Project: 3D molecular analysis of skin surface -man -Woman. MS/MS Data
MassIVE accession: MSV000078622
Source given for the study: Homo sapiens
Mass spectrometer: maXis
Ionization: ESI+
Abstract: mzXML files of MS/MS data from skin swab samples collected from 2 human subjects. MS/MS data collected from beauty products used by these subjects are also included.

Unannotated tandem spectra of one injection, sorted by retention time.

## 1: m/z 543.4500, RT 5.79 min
m/z	相対強度
76.879	0.918
113.097	0.885
151.105	0.771
230.014	1.000
231.204	0.721
245.138	0.803
256.978	1.000
289.986	0.623
337.273	0.721
338.286	0.656
393.183	0.656
413.258	0.606
418.122	0.688
429.167	0.590
459.252	0.590
489.237	0.590
489.486	0.656
501.010	0.721
515.051	0.721
525.275	0.754
536.719	0.656
541.741	0.656

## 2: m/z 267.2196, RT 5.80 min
m/z	相対強度
121.106	0.688
137.068	0.625
142.043	0.469
150.064	0.484
152.112	0.625
211.130	0.547
224.039	0.750
224.763	0.641
225.928	0.141
227.039	0.891
227.126	1.000
233.069	0.188
265.136	0.453

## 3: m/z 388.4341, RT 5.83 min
m/z	相対強度
93.071	0.651
127.079	0.714
149.025	0.810
164.992	0.619
244.745	0.540
246.732	0.572
246.826	0.127
267.785	0.508
269.017	0.206
269.253	1.000
284.846	0.508
295.197	0.540
311.087	0.619
330.167	0.333
344.004	0.619
351.026	0.460
369.255	0.682
371.234	0.492
371.330	0.238
385.921	0.556
386.332	0.698
386.359	0.714

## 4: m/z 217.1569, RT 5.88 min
m/z	相対強度
130.007	1.000
138.926	0.700
142.020	0.780
142.055	0.680
174.957	0.900
183.170	0.780
191.024	0.780
203.998	0.760

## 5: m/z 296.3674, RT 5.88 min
m/z	相対強度
98.062	0.577
107.966	0.475
151.073	0.577
160.090	0.627
160.126	0.508
161.131	0.831
219.977	0.763
220.193	0.661
231.183	1.000
240.987	0.526
257.249	0.898
259.950	0.542
276.145	0.220
294.241	0.356

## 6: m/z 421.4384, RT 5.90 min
m/z	相対強度
86.095	0.915
107.964	0.864
126.051	0.712
129.054	0.779
171.130	0.712
239.150	0.746
268.906	0.712
297.252	0.729
303.123	0.729
326.202	0.729
337.170	0.746
340.191	0.898
355.138	0.644
355.761	0.729
357.200	0.712
362.283	0.966
377.339	0.779
380.123	0.779
397.903	1.000
401.264	0.610
405.328	0.830
419.286	0.593

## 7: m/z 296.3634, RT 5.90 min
m/z	相対強度
160.136	0.891
161.140	0.818
190.884	0.709
209.110	0.800
211.095	0.727
239.224	0.800
252.972	0.564
255.790	0.382
257.246	1.000
273.194	0.782
277.184	0.873
282.052	0.745
294.210	0.509

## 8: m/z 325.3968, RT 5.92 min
m/z	相対強度
103.051	0.551
107.083	0.594
134.090	0.739
158.193	0.449
190.038	0.507
197.083	0.594
223.866	0.565
243.070	0.522
244.792	0.449
255.128	0.797
258.217	0.406
267.260	0.507
268.273	0.652
268.811	0.638
278.106	0.580
281.184	0.638
281.289	0.652
285.281	1.000
286.291	0.420
287.107	0.464
289.204	0.681
296.292	0.478

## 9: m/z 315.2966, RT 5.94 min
m/z	相対強度
120.088	0.469
145.995	0.494
149.062	0.469
160.996	0.444
196.977	0.469
220.858	0.544
228.141	0.235
254.274	0.568
259.024	0.408
271.162	0.358
298.306	1.000
300.154	0.531
309.709	0.494
313.157	0.457
313.209	0.679

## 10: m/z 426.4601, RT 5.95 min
m/z	相対強度
120.103	0.429
220.967	0.492
227.210	0.508
227.945	0.254
291.194	0.540
294.917	0.206
297.228	0.540
307.266	0.587
329.152	0.556
340.959	0.365
345.977	0.238
359.018	0.619
366.107	1.000
369.186	0.381
381.257	0.667
407.197	0.603
424.280	0.508

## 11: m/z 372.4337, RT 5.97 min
m/z	相対強度
129.090	0.485
150.133	0.818
156.143	0.682
165.084	0.637
211.037	0.728
246.132	0.834
253.938	0.894
270.275	0.652
271.280	0.500
282.272	0.500
312.319	0.697
312.348	0.728
321.058	0.546
337.306	0.531
341.172	0.515
342.176	1.000
353.176	0.546
353.236	0.515
353.651	0.652
355.059	0.561
365.167	0.728
370.326	0.515

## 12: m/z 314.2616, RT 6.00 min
m/z	相対強度
113.133	0.677
115.044	0.600
134.997	0.754
135.852	0.169
142.020	0.707
197.237	1.000
230.150	0.784
245.069	0.615
265.325	0.615
269.245	0.600
272.067	0.661
272.960	0.538
280.930	0.631
290.698	0.169
292.026	0.554
294.910	0.492
295.214	0.615
296.104	0.661
296.296	0.538
297.183	0.569
312.232	0.154

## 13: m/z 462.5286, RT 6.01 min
m/z	相対強度
109.102	1.000
135.111	0.525
215.921	0.550
221.139	0.712
239.097	0.562
243.027	0.550
265.906	0.463
267.264	0.450
294.207	0.675
312.331	0.525
355.149	0.550
356.343	0.512
381.194	0.788
393.127	0.525
395.668	0.650
401.272	0.488
401.308	0.637
424.141	0.575
444.260	0.512
445.251	0.463
459.358	0.788
460.368	0.850

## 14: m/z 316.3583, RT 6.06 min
m/z	相対強度
106.088	1.000
107.083	0.202
114.937	0.450
148.000	0.180
149.808	0.460
178.786	0.416
186.033	0.562
211.184	0.450
253.117	0.517
255.112	0.371
255.226	0.550
256.226	0.112
298.268	0.214
298.302	0.438
301.213	0.573
314.207	0.371
314.292	0.550

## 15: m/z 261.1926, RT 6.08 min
m/z	相対強度
103.062	0.442
121.101	0.907
130.998	0.814
161.049	0.907
199.794	0.791
245.069	0.768
259.081	1.000
259.107	1.000
259.209	0.953

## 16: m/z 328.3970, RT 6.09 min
m/z	相対強度
82.096	0.096
104.920	0.131
160.116	0.113
185.887	0.096
187.098	0.134
195.798	0.081
242.066	0.142
265.701	0.140
267.264	0.096
267.784	0.081
276.896	0.116
279.774	0.110
285.276	0.134
286.289	0.148
289.147	0.093
303.892	0.122
304.291	0.084
307.189	0.128
309.152	0.108
310.309	1.000
311.307	0.157
312.305	0.102

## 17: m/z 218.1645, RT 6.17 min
m/z	相対強度
132.121	0.629
137.921	0.645
188.120	1.000

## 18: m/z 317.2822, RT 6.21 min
m/z	相対強度
81.977	0.381
152.035	0.160
177.858	0.221
195.116	0.227
195.202	0.066
215.018	0.166
221.085	0.227
279.092	0.348
294.760	0.182
303.909	0.188
305.723	0.028
315.188	0.243
315.226	1.000

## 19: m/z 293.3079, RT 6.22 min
m/z	相対強度
102.072	0.239
140.105	0.224
142.114	0.181
149.023	0.200
160.131	1.000
161.137	0.239
162.053	0.098
181.135	0.166
212.113	0.215
234.109	0.200
237.151	0.249
273.212	0.176
274.221	0.088

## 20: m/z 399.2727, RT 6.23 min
m/z	相対強度
133.101	0.218
135.118	0.287
229.067	0.259
234.173	0.178
234.837	0.282
271.113	0.218
272.848	0.242
272.940	0.178
281.160	0.218
283.261	1.000
293.310	0.391
294.244	0.218
297.300	0.322
300.713	0.218
319.228	0.230
320.231	0.201
320.769	0.230
366.145	0.264
376.142	0.178
378.062	0.207
379.747	0.224
389.875	0.270

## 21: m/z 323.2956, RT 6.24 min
m/z	相対強度
165.091	0.382
172.978	0.382
173.133	0.472
208.800	0.495
232.926	0.405
263.158	0.349
263.242	0.438
281.257	0.349
285.282	1.000
297.890	0.416
321.222	0.438
321.251	0.483

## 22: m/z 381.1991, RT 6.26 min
m/z	相対強度
181.920	0.081
185.174	0.532
186.930	0.806
193.964	0.177
220.911	1.000
243.052	0.468
298.959	0.564
299.252	0.629
305.146	0.774
318.166	0.871
334.174	0.645
358.698	0.709
378.259	0.694
379.208	0.452

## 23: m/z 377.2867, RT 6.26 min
m/z	相対強度
119.104	0.292
131.153	0.238
135.002	0.245
171.076	0.199
244.011	0.219
277.904	0.298
297.234	1.000
298.258	0.305
299.887	0.033
301.096	0.258
313.256	0.245
332.996	0.179
343.233	0.172
343.687	0.232
348.960	0.199
375.124	0.232
375.243	0.159

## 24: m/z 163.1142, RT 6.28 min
m/z	相対強度
75.007	0.219
105.032	0.362
126.969	0.238
143.994	0.362
145.076	0.400
146.094	1.000
147.105	0.552
149.972	0.419
161.107	0.305

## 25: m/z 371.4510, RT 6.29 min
m/z	相対強度
125.097	0.200
133.099	0.222
224.096	0.173
227.069	0.211
245.976	0.086
259.145	0.281
263.239	0.254
265.014	0.157
283.266	0.654
289.255	0.211
299.913	0.124
307.939	0.151
310.309	1.000
311.311	0.265
313.315	0.173
332.075	0.254
338.095	0.173
354.336	0.195
355.337	0.211
369.935	0.119

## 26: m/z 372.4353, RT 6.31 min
m/z	相対強度
93.071	0.281
123.133	0.330
153.090	0.197
192.057	0.256
208.122	0.222
236.903	0.227
260.232	0.251
283.258	1.000
283.289	0.305
284.265	0.266
285.270	0.256
303.341	0.192
310.308	0.774
317.162	0.222
342.684	0.232
354.342	0.207
355.074	0.187
355.247	0.192
356.343	0.350
362.662	0.192
370.325	0.217
370.391	0.217

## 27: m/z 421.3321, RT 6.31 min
m/z	相対強度
128.106	0.552
225.074	0.467
251.165	0.374
313.196	0.318
313.844	0.365
321.140	0.346
326.072	0.336
331.220	0.365
332.194	0.439
337.211	0.374
338.974	0.299
341.267	1.000
342.268	0.290
359.256	0.355
365.136	0.523
368.910	0.318
377.277	0.449
385.023	0.309
392.118	0.327
417.374	0.299
418.183	0.449
419.743	0.393

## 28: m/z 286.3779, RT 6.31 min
m/z	相対強度
125.093	0.770
171.026	0.500
177.087	0.327
195.063	0.750
205.102	0.750
205.196	0.693
249.182	0.750
266.146	0.500
284.298	1.000

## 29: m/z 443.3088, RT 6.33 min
m/z	相対強度
142.939	0.533
200.213	0.381
292.152	0.438
307.036	0.390
307.280	0.362
315.037	0.514
322.682	0.371
344.233	0.343
344.307	0.352
359.199	0.419
359.988	0.343
360.879	0.381
361.250	0.371
363.253	1.000
364.255	0.362
374.808	0.390
398.952	0.390
399.194	0.400
404.234	0.467
404.695	0.419
441.271	0.467
441.426	0.352

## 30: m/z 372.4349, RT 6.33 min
m/z	相対強度
75.022	0.245
92.066	0.202
127.065	0.293
137.093	0.202
172.037	0.293
220.042	0.282
241.902	0.277
263.743	0.239
278.993	0.213
283.072	0.255
283.260	1.000
284.265	0.245
286.211	0.218
309.898	0.271
320.228	0.234
328.098	0.277
354.329	0.197
355.356	0.250
356.350	0.271
364.700	0.197
370.326	0.452
370.399	0.266

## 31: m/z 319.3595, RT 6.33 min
m/z	相対強度
113.966	0.353
133.086	0.369
133.157	0.082
151.099	1.000
177.965	0.041
193.903	0.369
196.176	0.082
210.200	0.262
222.015	0.377
228.956	0.492
250.935	0.279
254.173	0.394
261.187	0.279
291.133	0.287
298.151	0.229
317.102	0.402
317.213	0.426
317.311	0.164

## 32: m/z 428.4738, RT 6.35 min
m/z	相対強度
107.090	0.223
109.102	0.205
120.101	0.241
121.099	0.186
223.102	0.177
231.084	0.214
269.226	0.168
299.152	0.255
309.222	0.227
309.278	1.000
310.278	0.200
311.287	0.186
318.071	0.191
343.967	0.173
354.014	0.155
377.297	0.150
393.838	0.195
406.214	0.150
410.315	0.173
413.315	0.155
426.259	0.173
426.368	0.186

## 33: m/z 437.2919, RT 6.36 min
m/z	相対強度
111.082	0.646
207.133	0.584
207.164	0.661
224.140	0.661
225.163	0.692
238.249	0.784
241.158	0.908
242.162	0.861
243.164	0.554
251.023	0.630
295.228	0.523
309.208	0.830
313.217	0.584
337.010	0.584
341.266	1.000
348.878	0.646
371.163	0.523
379.007	0.661
388.290	0.646
395.288	0.569
407.358	0.538
422.225	0.569

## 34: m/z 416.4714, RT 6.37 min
m/z	相対強度
128.954	0.239
165.012	0.282
174.949	0.232
182.087	0.239
191.878	0.134
218.925	0.225
220.932	0.232
226.946	0.282
227.213	0.239
257.240	0.268
258.764	0.218
271.139	0.282
295.276	0.366
297.277	0.916
298.282	1.000
314.945	0.254
321.208	0.275
338.930	0.317
343.952	0.183
368.009	0.218
370.896	0.183
414.358	0.162

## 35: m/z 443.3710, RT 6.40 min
m/z	相対強度
122.921	0.049
133.086	0.052
142.941	0.056
146.002	0.049
151.839	0.048
181.982	0.050
189.033	0.048
195.124	0.149
231.758	0.050
233.963	0.045
242.986	0.047
244.948	0.036
248.234	0.039
257.173	0.043
257.259	0.053
285.054	0.036
321.968	0.041
363.308	1.000
364.319	0.192
365.313	0.087
403.116	0.040
432.376	0.043

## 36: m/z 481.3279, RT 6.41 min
m/z	相対強度
123.118	0.507
125.095	0.507
133.081	0.507
143.108	0.754
157.051	0.658
178.959	0.507
207.058	0.712
215.100	0.616
225.154	1.000
236.104	0.616
240.166	0.534
275.174	0.712
284.255	0.603
363.245	0.520
370.973	0.589
401.113	0.630
402.271	0.548
410.955	0.534
423.178	0.534
439.137	0.644
478.775	0.603
479.084	0.630

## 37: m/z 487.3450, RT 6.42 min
m/z	相対強度
133.104	0.617
142.939	0.426
144.934	0.447
177.109	0.617
217.048	0.521
243.732	0.511
266.169	0.426
308.195	0.521
317.914	0.383
323.240	0.490
326.091	0.660
343.982	0.415
365.141	0.404
403.164	0.553
406.190	0.511
407.181	0.426
415.940	0.585
423.109	0.404
430.492	0.511
445.161	0.394
467.127	0.585
485.293	1.000

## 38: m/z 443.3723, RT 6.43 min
m/z	相対強度
169.189	0.219
177.127	0.201
195.116	0.323
196.124	0.244
200.949	0.305
250.944	0.281
292.891	0.165
301.093	0.140
324.329	0.171
338.963	0.250
349.190	0.183
363.307	1.000
364.310	0.244
365.148	0.219
368.196	0.305
396.223	0.134
418.216	0.195
430.087	0.183
432.761	0.311
441.213	0.329
441.263	0.244
441.760	0.299

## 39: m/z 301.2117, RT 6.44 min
m/z	相対強度
102.108	0.593
111.050	0.881
127.110	0.610
161.099	0.729
181.161	0.881
205.187	0.322
208.947	0.526
226.102	1.000
238.114	0.559
244.030	0.865
245.138	0.542
247.242	0.492
253.083	0.288
257.039	0.220
261.187	0.441
267.160	0.763
285.172	0.356
288.920	0.390
297.935	0.390
298.292	0.339
299.362	0.678

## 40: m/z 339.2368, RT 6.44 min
m/z	相対強度
135.002	0.411
142.938	0.722
143.020	0.378
143.985	0.156
145.990	0.400
183.939	0.144
202.189	0.233
211.208	0.311
267.134	0.267
274.115	0.478
274.917	0.433
299.173	0.322
301.141	1.000
303.286	0.456
310.329	0.467
321.304	0.422
337.100	0.456
337.204	0.467
337.240	0.367

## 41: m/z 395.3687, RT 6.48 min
m/z	相対強度
130.084	0.769
150.970	0.827
156.827	0.442
180.859	0.308
211.025	0.365
235.072	0.673
249.997	0.308
279.026	0.596
315.178	0.750
325.229	0.712
342.279	1.000
342.360	0.846
342.703	0.442
349.235	0.654
378.968	0.750
379.336	0.423
393.210	0.865
393.250	0.538

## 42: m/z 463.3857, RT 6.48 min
m/z	相対強度
84.011	0.860
153.063	0.640
188.060	0.594
200.109	0.640
211.182	0.578
221.790	1.000
251.039	0.687
309.191	0.516
325.028	0.578
334.163	0.594
381.902	0.562
396.112	0.516
401.169	0.875
406.174	0.735
433.858	0.594
440.235	0.547
440.344	0.719
442.656	0.547
443.217	0.687
459.329	0.547
460.733	0.547
461.289	0.828

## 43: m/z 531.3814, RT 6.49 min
m/z	相対強度
107.964	0.402
133.085	0.489
161.140	0.576
199.178	0.533
227.123	0.413
237.065	0.478
272.990	0.413
312.256	0.467
339.156	0.424
339.260	0.500
345.245	0.533
414.213	0.457
441.902	0.413
451.361	0.783
498.483	0.641
501.272	0.587
505.348	0.478
529.309	1.000
529.340	0.457
529.806	0.880
529.868	0.576
531.382	0.783

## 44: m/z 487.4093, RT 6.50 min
m/z	相対強度
121.067	0.148
166.087	0.135
177.119	0.224
183.095	0.151
231.213	0.115
239.143	0.222
243.123	0.138
301.324	0.151
363.158	0.107
374.134	0.117
381.136	0.102
407.333	0.635
408.335	0.191
444.306	0.102
445.230	0.125
454.141	0.107
483.559	0.105
485.214	0.097
485.286	1.000
485.361	0.110
485.794	0.408
485.863	0.145

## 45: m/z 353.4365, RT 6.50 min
m/z	相対強度
107.971	0.882
132.932	0.177
141.103	0.902
148.176	0.706
187.058	0.863
197.159	0.843
240.762	0.941
247.787	0.745
279.279	0.824
287.167	0.706
309.320	0.960
310.308	1.000
313.288	0.608
314.293	0.980
331.296	0.627
332.300	0.549
335.288	0.765
338.333	0.392
351.145	0.843
351.242	0.353
351.369	0.686

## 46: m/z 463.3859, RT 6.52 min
m/z	相対強度
130.082	0.831
158.844	0.769
215.083	0.661
234.938	0.785
246.979	0.446
258.134	0.877
263.168	0.569
270.975	0.539
311.076	0.723
311.104	0.523
333.959	0.631
351.182	0.554
355.123	0.585
377.204	0.554
389.216	0.877
396.928	1.000
423.150	0.477
427.322	0.508
435.285	0.508
447.302	0.446
461.297	0.723
461.685	0.446

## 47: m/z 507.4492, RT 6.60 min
m/z	相対強度
104.990	0.732
106.083	0.875
113.062	0.643
127.034	0.714
243.125	0.661
253.846	0.750
270.131	0.643
270.939	0.661
270.982	0.964
303.965	0.804
351.865	1.000
355.063	0.643
358.845	0.875
364.985	0.696
421.233	0.696
437.268	0.696
445.020	0.785
450.350	0.661
465.160	0.714
465.216	0.696
465.701	0.643
480.458	0.785

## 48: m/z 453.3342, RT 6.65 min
m/z	相対強度
169.015	0.387
208.096	0.336
239.187	0.311
269.225	0.429
285.071	0.269
301.199	0.269
309.187	0.504
350.346	0.446
369.966	0.370
393.340	0.345
402.752	0.471
410.085	0.403
410.939	0.311
412.288	0.446
413.195	1.000
413.226	0.471
419.751	0.387
427.187	0.336
428.298	0.479
428.652	0.387
447.782	0.353
451.067	0.277

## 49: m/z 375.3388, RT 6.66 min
m/z	相対強度
103.954	0.813
138.977	0.266
169.195	0.453
216.869	0.625
254.776	0.485
261.074	0.391
281.938	0.703
289.929	0.485
312.675	0.610
321.294	0.625
323.659	0.734
333.233	0.453
334.265	1.000
334.651	0.610
341.205	0.687
357.238	0.391
369.048	0.438
373.369	0.406

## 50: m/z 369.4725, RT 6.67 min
m/z	相対強度
97.971	0.530
130.166	0.651
136.017	0.697
149.028	0.818
159.932	0.546
204.001	0.606
238.123	0.606
254.868	0.651
256.236	0.348
283.997	0.651
286.345	0.318
287.144	0.515
289.265	0.697
304.976	0.227
311.287	0.288
324.328	1.000
325.319	0.318
328.160	0.348
349.733	0.757
351.294	0.636
353.270	0.424
367.281	0.773

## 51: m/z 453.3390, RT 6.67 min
m/z	相対強度
168.951	0.657
176.135	0.561
181.033	0.617
185.144	0.548
221.141	0.822
243.980	0.521
254.129	0.534
303.185	1.000
309.257	0.507
320.962	0.561
338.202	0.699
351.350	0.534
373.207	0.685
383.015	0.507
384.180	0.603
413.198	0.548
419.254	0.630
425.482	0.589
430.880	0.699
442.807	0.534
451.213	0.521
451.254	0.657

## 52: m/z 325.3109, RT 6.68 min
m/z	相対強度
111.111	0.673
114.875	0.255
171.070	0.800
187.167	0.527
191.905	0.600
195.005	0.763
224.152	1.000
229.215	0.745
255.901	0.636
259.158	0.727
264.286	0.927
278.225	0.909
285.276	0.745
286.278	0.709
302.154	0.182
306.917	0.491
311.726	0.982
323.220	0.491

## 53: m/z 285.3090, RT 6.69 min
m/z	相対強度
110.981	0.823
111.084	1.000
149.135	0.647
169.163	0.843
174.975	0.823
217.887	0.667
234.194	0.745
240.145	0.745
243.098	0.863
244.985	0.255
268.254	0.765
283.149	0.706

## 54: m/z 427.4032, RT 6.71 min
m/z	相対強度
132.929	0.406
170.023	0.615
215.763	0.271
218.890	0.427
224.969	0.511
233.230	0.469
233.993	0.573
247.020	0.375
305.201	0.365
310.290	0.292
311.235	0.437
311.305	1.000
324.314	0.365
324.372	0.552
342.913	0.427
351.880	0.281
384.176	0.437
385.105	0.385
411.311	0.302
424.782	0.458
425.275	0.792
425.412	0.375

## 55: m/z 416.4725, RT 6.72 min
m/z	相対強度
137.056	0.225
210.052	0.394
233.941	0.521
265.167	0.605
265.244	0.507
276.923	0.648
283.266	0.634
299.138	0.578
311.296	1.000
331.981	0.704
337.861	0.634
369.304	0.437
372.105	0.493
373.338	0.535
380.748	0.521
397.189	0.493
399.163	0.507
414.262	0.507
414.327	0.338
414.910	0.493

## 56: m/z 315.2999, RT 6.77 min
m/z	相対強度
135.002	0.483
172.058	0.817
176.212	0.300
211.969	0.717
212.145	0.633
231.083	0.850
271.322	1.000
283.045	0.500
297.135	0.617
313.115	0.850
313.206	0.600
313.234	0.667

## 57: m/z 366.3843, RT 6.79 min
m/z	相対強度
125.093	0.152
131.071	0.474
175.104	1.000
190.132	0.610
243.098	0.305
251.127	0.847
264.972	0.559
278.949	0.881
279.046	0.779
288.176	0.237
295.902	0.729
327.205	0.813
351.178	0.661
360.093	0.288
364.658	0.254

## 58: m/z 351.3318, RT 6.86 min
m/z	相対強度
87.992	0.630
143.964	0.603
167.125	0.397
243.192	0.822
253.973	0.685
258.979	0.589
290.085	0.562
309.206	0.835
310.199	0.288
313.296	0.781
313.337	0.315
331.292	0.384
349.186	1.000
349.220	0.877

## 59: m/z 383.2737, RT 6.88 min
m/z	相対強度
107.141	0.494
127.939	0.518
213.900	0.400
216.003	0.376
241.244	0.506
276.102	0.577
293.255	0.376
298.310	0.400
311.810	0.565
315.010	0.494
321.229	0.435
324.325	0.647
329.163	0.588
330.228	0.588
341.215	1.000
342.220	0.482
358.962	0.423
359.233	0.447
365.171	0.459
378.208	0.447
380.705	0.494
383.279	0.388

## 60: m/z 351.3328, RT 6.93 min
m/z	相対強度
152.969	0.774
158.962	0.613
193.010	0.822
193.217	0.161
219.134	0.419
221.189	0.645
230.271	0.597
245.228	0.694
249.255	0.565
281.117	0.758
295.211	0.355
295.283	0.726
299.868	0.435
306.304	0.468
308.118	0.935
313.291	1.000
313.340	0.613
316.285	0.403
322.847	0.565
328.762	0.839
349.184	0.678
349.268	0.645
